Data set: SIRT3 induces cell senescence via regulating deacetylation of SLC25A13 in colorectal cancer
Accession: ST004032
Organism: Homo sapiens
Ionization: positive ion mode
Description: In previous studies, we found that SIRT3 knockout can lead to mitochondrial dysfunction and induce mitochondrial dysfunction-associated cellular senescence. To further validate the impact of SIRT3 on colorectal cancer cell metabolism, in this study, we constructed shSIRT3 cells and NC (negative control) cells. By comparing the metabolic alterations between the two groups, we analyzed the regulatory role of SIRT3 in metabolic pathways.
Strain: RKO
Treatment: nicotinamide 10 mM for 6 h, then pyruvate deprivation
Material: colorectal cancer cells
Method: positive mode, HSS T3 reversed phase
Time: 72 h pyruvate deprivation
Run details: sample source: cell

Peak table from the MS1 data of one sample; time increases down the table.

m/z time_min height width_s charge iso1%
204.122 8.00 8.8e5 8 - -
300.154 8.00 8.7e5 4 - -
327.165 8.00 8.4e5 3 - -
225.122 8.00 8.3e5 4 - -
206.066 8.00 8.2e5 5 - -
154.049 8.00 8.0e5 5 - -
246.205 8.00 7.9e5 3 - -
613.155 8.00 7.9e5 5 - -
375.113 8.00 7.8e5 3 - -
179.128 8.00 7.3e5 4 - -
328.149 8.00 7.1e5 6 - -
314.108 8.00 6.7e5 3 - -
174.075 8.00 6.7e5 6 - -
389.201 8.00 6.6e5 3 - -
135.044 8.00 5.8e5 4 - -
148.060 8.00 5.4e5 42 - -
166.072 8.01 4.8e6 4 - -
282.119 8.01 4.0e6 3 - -
472.238 8.01 4.0e6 3 - -
285.082 8.01 3.6e6 3 - -
384.087 8.01 3.5e6 3 - -
178.071 8.01 2.7e6 4 - -
253.571 8.01 2.3e6 3 - -
566.192 8.01 1.8e6 3 - -
86.097 8.01 1.7e6 7 - -
398.067 8.01 1.7e6 3 - -
350.100 8.01 1.3e6 3 - -
217.154 8.01 1.3e6 4 - -
215.138 8.01 1.3e6 5 - -
614.275 8.01 1.3e6 3 - -
253.117 8.01 9.1e5 4 - -
139.086 8.01 9.0e5 7 - -
295.113 8.01 7.6e5 3 - -
233.654 8.01 6.4e5 6 - -
139.111 8.01 6.1e5 308 - -
263.149 8.01 5.2e5 3 - -
208.132 8.03 4.0e6 3 - -
485.356 8.03 3.0e6 5 1 30
151.096 8.03 2.9e6 3 - -
568.135 8.03 2.6e6 4 - -
259.091 8.03 2.4e6 4 - -
271.073 8.03 1.9e6 3 - -
220.063 8.03 1.7e6 3 - -
157.097 8.03 1.5e6 4 - -
160.075 8.03 1.4e6 4 - -
362.154 8.03 1.4e6 5 - -
173.078 8.03 1.3e6 5 - -
330.164 8.03 1.3e6 5 - -
367.196 8.03 1.2e6 4 - -
375.185 8.03 8.3e5 5 - -
241.074 8.03 7.5e5 3 - -
267.133 8.03 5.8e5 3 - -
290.170 8.03 4.8e5 3 - -
283.102 8.04 5.2e6 3 - -
138.091 8.04 4.1e6 3 - -
172.060 8.04 3.9e6 4 - -
378.131 8.04 3.6e6 4 - -
238.092 8.04 3.2e6 6 - -
272.159 8.04 3.2e6 3 - -
281.105 8.04 3.1e6 3 - -
188.091 8.04 2.8e6 3 - -
216.195 8.04 2.4e6 4 - -
267.126 8.04 2.0e6 4 - -
216.086 8.04 1.7e6 4 - -
434.121 8.04 1.6e6 3 - -
257.112 8.04 1.3e6 5 - -
563.552 8.04 1.3e6 5 - -
140.070 8.04 1.1e6 28 - -
281.112 8.04 9.2e5 3 - -
316.185 8.04 7.4e5 13 - -
354.128 8.04 6.5e5 3 - -
245.094 8.04 6.4e5 5 - -
390.185 8.04 6.0e5 4 - -
200.091 8.04 5.5e5 6 - -
311.123 8.04 4.8e5 5 - -
250.127 8.06 2.5e6 3 - -
204.086 8.06 2.2e6 4 - -
93.070 8.06 1.9e6 3 - -
209.091 8.06 1.8e6 3 - -
158.080 8.06 1.7e6 7 - -
280.128 8.06 1.3e6 3 - -
220.081 8.06 1.3e6 3 - -
257.123 8.06 1.3e6 5 - -
255.133 8.06 1.0e6 7 - -
255.096 8.06 6.2e5 6 - -
94.065 8.06 6.2e5 7 - -
241.117 8.06 5.5e5 6 - -
167.083 8.07 4.9e6 3 - -
95.049 8.07 4.8e6 4 - -
121.078 8.07 4.0e6 3 - -
378.093 8.07 3.4e6 4 1 24
221.169 8.07 3.4e6 4 - -
77.039 8.07 3.2e6 4 - -
79.054 8.07 2.9e6 4 - -
279.100 8.07 2.7e6 3 - -
154.060 8.07 2.4e6 5 - -
384.770 8.07 2.2e6 4 2 62
112.050 8.07 2.1e6 4 - -
219.133 8.07 2.0e6 4 - -
384.113 8.07 1.8e6 3 - -
